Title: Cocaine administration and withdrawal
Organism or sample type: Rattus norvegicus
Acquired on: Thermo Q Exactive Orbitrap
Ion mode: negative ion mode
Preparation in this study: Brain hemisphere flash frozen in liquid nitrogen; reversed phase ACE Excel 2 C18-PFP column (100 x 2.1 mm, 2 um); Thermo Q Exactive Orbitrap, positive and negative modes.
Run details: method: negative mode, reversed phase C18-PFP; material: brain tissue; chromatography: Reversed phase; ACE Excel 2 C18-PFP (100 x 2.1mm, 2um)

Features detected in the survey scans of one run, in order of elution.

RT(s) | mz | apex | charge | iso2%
40 | 893.6 | 3.0e4 | - | -
40 | 718.8 | 3.0e4 | 1 | -
40 | 588.9 | 3.0e4 | - | -
40 | 285.0 | 2.9e4 | - | -
40 | 422.5 | 2.8e4 | - | -
40 | 364.1 | 2.7e4 | - | -
40 | 269.1 | 2.6e4 | - | -
40 | 555.9 | 2.4e4 | - | -
40 | 640.7 | 2.4e4 | 1 | -
40 | 900.2 | 2.3e4 | - | -
40 | 340.0 | 2.3e4 | - | -
40 | 805.7 | 2.3e4 | - | -
40 | 116.1 | 2.2e4 | - | -
40 | 726.3 | 2.0e4 | - | -
40 | 322.3 | 2.0e4 | - | -
40 | 602.0 | 1.9e4 | - | -
40 | 892.5 | 1.9e4 | - | -
40 | 533.6 | 1.9e4 | - | -
40 | 987.7 | 1.8e4 | - | -
40 | 837.3 | 1.7e4 | - | -
40 | 595.8 | 1.7e4 | - | -
40 | 568.2 | 1.7e4 | - | -
40 | 906.1 | 1.6e4 | - | -
40 | 223.0 | 1.6e4 | - | -
40 | 490.9 | 1.3e4 | - | -
40 | 222.0 | 3.9e4 | - | -
40 | 175.1 | 3.5e4 | - | -
40 | 439.9 | 3.5e4 | - | -
40 | 336.9 | 3.3e4 | - | -
40 | 219.0 | 2.4e4 | - | -
40 | 159.0 | 2.4e4 | - | -
40 | 339.1 | 2.3e4 | - | -
40 | 914.1 | 2.1e4 | - | -
40 | 434.1 | 2.1e4 | - | -
40 | 921.5 | 2.0e4 | - | -
40 | 601.0 | 1.9e4 | - | -
40 | 232.2 | 1.8e4 | - | -
40 | 622.7 | 1.5e4 | - | -
41 | 151.1 | 2.7e4 | - | -
41 | 411.0 | 2.6e4 | - | -
41 | 631.8 | 2.6e4 | - | -
41 | 262.2 | 2.0e4 | - | -
41 | 228.2 | 2.0e4 | - | -
41 | 225.0 | 2.0e4 | - | -
41 | 392.0 | 1.9e4 | - | -
41 | 418.1 | 1.8e4 | - | -
41 | 408.0 | 1.4e4 | - | -
41 | 606.9 | 1.4e4 | - | -
41 | 605.1 | 1.0e4 | - | -
41 | 417.1 | 3.0e4 | - | -
41 | 568.9 | 2.4e4 | - | -
41 | 343.1 | 2.3e4 | - | -
41 | 559.0 | 2.1e4 | - | -
41 | 121.1 | 1.9e4 | - | -
41 | 277.0 | 1.8e4 | - | -
41 | 905.1 | 1.7e4 | - | -
41 | 273.0 | 1.6e4 | - | -
41 | 257.1 | 1.2e4 | - | -
41 | 926.8 | 1.2e4 | - | -
41 | 427.1 | 9.9e3 | - | -
42 | 904.6 | 3.6e4 | - | -
42 | 189.0 | 3.5e4 | - | -
42 | 363.0 | 3.2e4 | - | -
42 | 920.7 | 3.1e4 | - | -
42 | 562.9 | 3.0e4 | - | -
42 | 205.1 | 2.5e4 | - | -
42 | 753.0 | 2.3e4 | - | -
42 | 898.1 | 2.1e4 | - | -
42 | 552.9 | 2.0e4 | - | -
42 | 539.9 | 2.0e4 | - | -
42 | 578.8 | 1.4e4 | - | -
42 | 534.0 | 1.4e4 | - | -
42 | 700.9 | 9.1e3 | - | -
42 | 771.1 | 9.0e3 | - | -
42 | 727.0 | 8.6e3 | - | -
42 | 211.0 | 7.9e3 | - | -
42 | 669.9 | 3.5e4 | - | -
42 | 882.6 | 3.4e4 | - | -
42 | 889.0 | 3.2e4 | - | -
42 | 866.6 | 3.0e4 | - | -
42 | 720.8 | 2.9e4 | - | -
42 | 698.7 | 2.9e4 | - | -
42 | 724.0 | 1.5e4 | - | -
42 | 710.7 | 1.2e4 | - | -
42 | 176.1 | 9.6e3 | - | -
42 | 676.3 | 3.5e4 | - | -
42 | 715.0 | 3.3e4 | - | -
42 | 670.6 | 3.3e4 | - | -
42 | 872.8 | 3.2e4 | 1 | -
42 | 321.8 | 2.4e4 | - | -
42 | 698.0 | 1.2e4 | - | -
42 | 716.7 | 1.1e4 | - | -
43 | 888.6 | 3.5e4 | - | -
43 | 531.0 | 2.8e4 | - | -
43 | 686.0 | 1.3e4 | - | -
43 | 247.1 | 1.2e4 | - | -
43 | 163.1 | 9.7e3 | - | -
43 | 292.1 | 5.8e3 | - | -
43 | 323.1 | 1.7e4 | - | -
43 | 162.0 | 1.4e4 | - | -
43 | 850.2 | 8.5e3 | 1 | -
44 | 523.1 | 1.7e4 | - | -
44 | 439.1 | 1.7e4 | 1 | -
44 | 456.1 | 1.5e4 | - | -
44 | 611.9 | 1.1e4 | - | -
44 | 696.0 | 9.9e3 | - | -
44 | 838.8 | 9.3e3 | - | -
44 | 536.5 | 8.8e3 | - | -
44 | 953.9 | 8.8e3 | - | -
44 | 97.0 | 8.4e3 | - | -
44 | 243.1 | 8.2e3 | - | -
44 | 861.2 | 7.3e3 | - | -
44 | 508.3 | 3.6e4 | - | -
44 | 561.9 | 2.6e4 | - | -
44 | 672.2 | 1.0e4 | 1 | -
44 | 100.1 | 8.4e3 | - | -
44 | 707.0 | 7.8e3 | - | -
44 | 538.1 | 6.8e3 | - | -
45 | 386.9 | 2.7e4 | - | -
45 | 484.4 | 7.6e3 | - | -
45 | 658.1 | 3.6e4 | - | -
45 | 375.0 | 3.6e4 | - | -
45 | 159.1 | 1.3e4 | - | -
46 | 225.2 | 3.1e4 | 1 | 15
46 | 365.1 | 2.2e4 | - | -
46 | 233.2 | 1.5e4 | 1 | -
46 | 419.9 | 1.1e4 | - | -
46 | 367.1 | 8.5e3 | - | -
46 | 527.1 | 7.6e3 | - | -
46 | 486.1 | 6.7e3 | - | -
46 | 421.0 | 5.9e3 | - | -
46 | 411.9 | 5.9e3 | - | -
46 | 531.7 | 1.1e4 | 1 | -
46 | 242.1 | 8.4e3 | - | -
46 | 478.9 | 8.0e3 | 1 | -
46 | 372.1 | 7.9e3 | - | -
46 | 448.2 | 5.9e3 | - | -
46 | 259.2 | 5.8e3 | - | -
46 | 474.1 | 5.7e3 | - | -
47 | 278.2 | 1.6e4 | 1 | -
47 | 144.1 | 1.4e4 | - | -
47 | 649.1 | 1.2e4 | 1 | -
47 | 532.0 | 1.0e4 | 1 | -
47 | 291.1 | 9.6e3 | - | -
47 | 545.5 | 6.2e3 | 1 | -
47 | 398.2 | 5.9e3 | - | -
47 | 351.1 | 1.8e4 | - | -
47 | 251.2 | 1.7e4 | - | -
47 | 648.1 | 1.6e4 | - | -
47 | 160.1 | 1.0e4 | - | -
47 | 545.2 | 8.6e3 | 1 | 25
47 | 275.1 | 8.1e3 | - | -
47 | 366.1 | 7.6e3 | - | -
47 | 531.2 | 6.4e3 | - | -
47 | 469.2 | 5.7e3 | - | -
48 | 299.1 | 2.4e4 | 1 | 11
48 | 239.2 | 1.1e4 | 1 | -
48 | 216.2 | 8.7e3 | - | -
48 | 492.8 | 8.2e3 | - | -
48 | 165.2 | 7.6e3 | - | -
48 | 296.1 | 7.2e3 | - | -
48 | 779.1 | 5.7e3 | - | -
48 | 485.0 | 2.2e4 | - | -
48 | 426.4 | 1.4e4 | - | -
48 | 548.9 | 2.7e4 | 1 | 12
48 | 601.2 | 2.6e4 | 1 | 11
48 | 335.2 | 1.9e4 | - | -
48 | 844.9 | 1.7e4 | - | -
48 | 839.1 | 1.5e4 | 1 | -
48 | 691.2 | 8.6e3 | - | -
48 | 281.2 | 8.3e3 | - | -
48 | 563.0 | 6.7e3 | - | -
48 | 718.1 | 6.3e3 | - | -
48 | 539.2 | 6.0e3 | - | -
48 | 405.3 | 5.7e3 | 1 | -
49 | 892.8 | 3.2e4 | 1 | -
49 | 443.1 | 1.4e4 | - | -
49 | 181.1 | 1.3e4 | - | -
49 | 85.0 | 7.8e3 | - | -
49 | 201.1 | 7.2e3 | - | -
49 | 445.1 | 6.0e3 | - | -
50 | 292.2 | 1.0e4 | - | -
50 | 770.1 | 7.9e3 | 1 | -
50 | 700.2 | 6.6e3 | 1 | -
50 | 197.0 | 3.1e4 | 1 | -
50 | 325.2 | 1.8e4 | 1 | 18
50 | 196.0 | 1.8e4 | - | -
51 | 647.0 | 1.5e4 | - | -
51 | 215.2 | 1.3e4 | - | -
51 | 206.0 | 1.2e4 | 1 | -
51 | 236.1 | 1.1e4 | - | -
51 | 422.2 | 8.3e3 | - | -
51 | 124.9 | 6.5e3 | - | -
51 | 932.3 | 6.3e3 | 1 | -
51 | 359.2 | 2.4e4 | 1 | -
51 | 970.1 | 5.8e3 | 1 | -
52 | 763.2 | 2.1e4 | 1 | 10
52 | 604.9 | 2.0e4 | 1 | 12
52 | 587.0 | 1.3e4 | 1 | -
52 | 820.1 | 1.0e4 | 1 | 16
